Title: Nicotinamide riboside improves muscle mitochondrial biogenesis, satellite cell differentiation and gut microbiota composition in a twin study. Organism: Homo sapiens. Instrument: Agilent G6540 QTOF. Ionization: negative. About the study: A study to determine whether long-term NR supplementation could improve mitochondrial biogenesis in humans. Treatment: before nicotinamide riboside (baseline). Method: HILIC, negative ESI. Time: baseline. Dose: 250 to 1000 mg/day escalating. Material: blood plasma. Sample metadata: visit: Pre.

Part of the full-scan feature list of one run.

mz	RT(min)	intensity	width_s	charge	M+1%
613.000	11.45	1.3e3	57	-	-
314.991	11.46	1.6e3	76	-	-
250.992	11.46	1.4e3	13	-	-
346.993	11.46	1.3e3	27	-	-
394.990	11.46	1.3e3	39	-	-
438.995	11.46	1.3e3	63	-	-
522.997	11.47	1.3e3	29	-	-
302.992	11.47	1.2e3	5	-	-
568.998	11.48	1.3e3	44	-	-
322.993	11.48	1.2e3	21	-	-
244.990	11.49	1.7e3	6	-	-
434.998	11.49	1.5e3	32	-	-
262.995	11.49	1.3e3	5	-	-
576.995	11.49	1.2e3	21	-	-
450.989	11.50	1.5e3	7	-	-
268.990	11.50	1.4e3	6	-	-
488.996	11.50	1.3e3	37	-	-
426.991	11.50	1.3e3	22	-	-
422.997	11.50	1.3e3	13	-	-
486.998	11.50	1.3e3	40	-	-
362.993	11.50	1.2e3	15	-	-
536.998	11.50	1.2e3	86	-	-
386.994	11.51	1.4e3	7	-	-
582.997	11.51	1.3e3	25	-	-
392.992	11.52	1.2e3	47	-	-
516.999	11.56	1.2e3	42	-	-
298.997	11.56	1.2e3	28	-	-
338.994	11.57	1.3e3	17	-	-
432.995	11.57	1.3e3	45	-	-
341.002	11.58	1.5e3	10	-	-
555.003	11.58	1.4e3	6	-	-
342.990	11.58	1.2e3	33	-	-
584.998	11.59	1.4e3	56	-	-
498.997	11.59	1.2e3	24	-	-
430.991	11.59	1.2e3	15	-	-
466.996	11.60	1.4e3	51	-	-
676.995	11.60	1.3e3	3	-	-
388.996	11.60	1.2e3	22	-	-
444.992	11.61	1.3e3	5	-	-
366.991	11.61	1.3e3	7	-	-
604.999	11.61	1.2e3	26	-	-
600.998	11.62	1.2e3	19	-	-
464.998	11.63	1.3e3	55	-	-
518.996	11.64	1.3e3	34	-	-
594.999	11.64	1.2e3	25	-	-
412.997	11.65	1.2e3	6	-	-
552.997	11.66	1.2e3	45	-	-
318.986	11.67	1.7e3	42	-	-
414.996	11.67	1.4e3	23	-	-
566.999	11.67	1.2e3	42	-	-
470.998	11.68	1.3e3	21	-	-
667.000	11.68	1.3e3	50	-	-
420.994	11.68	1.2e3	5	-	-
379.001	11.69	1.4e3	5	-	-
346.995	11.69	1.3e3	44	-	-
550.996	11.69	1.2e3	27	-	-
384.994	11.70	1.5e3	46	-	-
609.000	11.71	1.2e3	40	-	-
586.994	11.72	1.2e3	13	-	-
534.997	11.73	1.2e3	64	-	-
244.988	11.74	1.7e3	73	-	-
332.996	11.74	1.3e3	9	-	-
454.997	11.75	1.3e3	33	-	-
542.995	11.75	1.3e3	38	-	-
439.000	11.76	1.4e3	7	-	-
622.998	11.76	1.4e3	42	-	-
296.997	11.77	1.4e3	39	-	-
424.992	11.77	1.3e3	32	-	-
484.996	11.77	1.3e3	46	-	-
510.999	11.79	1.4e3	14	-	-
344.986	11.79	1.4e3	15	-	-
520.992	11.80	1.5e3	18	-	-
386.996	11.80	1.3e3	14	-	-
456.994	11.80	1.3e3	42	-	-
430.997	11.80	1.2e3	51	-	-
642.998	11.80	1.2e3	65	-	-
546.998	11.81	1.2e3	24	-	-
597.001	11.82	1.6e3	40	-	-
526.996	11.82	1.2e3	21	-	-
480.998	11.83	1.3e3	49	-	-
342.992	11.84	1.3e3	8	-	-
582.996	11.84	1.2e3	15	-	-
228.992	11.86	1.5e3	7	-	-
428.992	11.86	1.4e3	26	-	-
404.997	11.86	1.3e3	21	-	-
402.998	11.86	1.3e3	31	-	-
452.997	11.86	1.2e3	21	-	-
455.004	11.87	1.2e3	7	-	-
414.995	11.88	1.4e3	24	-	-
368.989	11.88	1.4e3	24	-	-
502.996	11.88	1.4e3	73	-	-
378.996	11.89	1.2e3	11	-	-
645.002	11.90	1.3e3	45	-	-
294.985	11.91	1.6e3	37	-	-
334.993	11.91	1.3e3	18	-	-
344.990	11.91	1.2e3	21	-	-
616.997	11.92	1.3e3	18	-	-
709.007	11.92	1.2e3	24	-	-
464.999	11.93	1.3e3	20	-	-
522.998	11.93	1.3e3	26	-	-
484.995	11.93	1.2e3	15	-	-
538.993	11.93	1.2e3	18	-	-
386.992	11.94	1.2e3	29	-	-
638.999	11.95	1.4e3	31	-	-
634.994	11.95	1.2e3	7	-	-
420.998	11.96	1.3e3	29	-	-
336.995	11.97	1.4e3	6	-	-
390.999	11.98	1.6e3	45	-	-
490.996	11.98	1.4e3	26	-	-
428.997	11.98	1.3e3	14	-	-
765.002	11.98	1.2e3	32	-	-
745.006	11.99	1.3e3	10	-	-
500.994	12.01	1.6e3	39	-	-
426.989	12.02	1.3e3	15	-	-
334.992	12.02	1.2e3	8	-	-
466.996	12.03	1.5e3	31	-	-
670.999	12.03	1.2e3	24	-	-
370.995	12.03	1.2e3	13	-	-
442.993	12.05	1.3e3	13	-	-
488.996	12.06	1.6e3	55	-	-
354.990	12.06	1.2e3	6	-	-
423.000	12.07	1.5e3	16	-	-
665.001	12.10	1.3e3	16	-	-
627.001	12.11	1.2e3	31	-	-
601.000	12.11	1.2e3	40	-	-
344.988	12.13	1.4e3	12	-	-
436.995	12.13	1.4e3	26	-	-
532.997	12.13	1.2e3	26	-	-
358.993	12.14	1.8e3	9	-	-
394.992	12.15	1.3e3	9	-	-
350.997	12.15	1.3e3	4	-	-
338.995	12.15	1.2e3	33	-	-
298.996	12.16	1.3e3	16	-	-
675.002	12.19	1.2e3	6	-	-
314.988	12.20	1.3e3	4	-	-
366.990	12.20	1.3e3	16	-	-
426.990	12.22	1.3e3	23	-	-
316.989	12.22	1.2e3	6	-	-
318.983	12.23	1.6e3	4	-	-
226.994	12.23	1.4e3	15	-	-
368.986	12.23	1.4e3	4	-	-
581.000	12.24	1.4e3	55	-	-
420.998	12.24	1.4e3	11	-	-
300.991	12.29	1.4e3	9	-	-
661.002	12.29	1.2e3	9	-	-
372.994	12.29	1.2e3	9	-	-
567.002	12.31	1.4e3	15	-	-
388.994	12.31	1.4e3	11	-	-
318.988	12.32	1.6e3	12	-	-
342.994	12.32	1.3e3	7	-	-
422.996	12.32	1.3e3	6	-	-
256.987	12.33	1.3e3	26	-	-
274.994	12.33	1.2e3	7	-	-
414.993	12.36	1.4e3	14	-	-
338.995	12.38	1.4e3	7	-	-
615.001	12.39	1.3e3	5	-	-
508.991	12.41	1.3e3	9	-	-
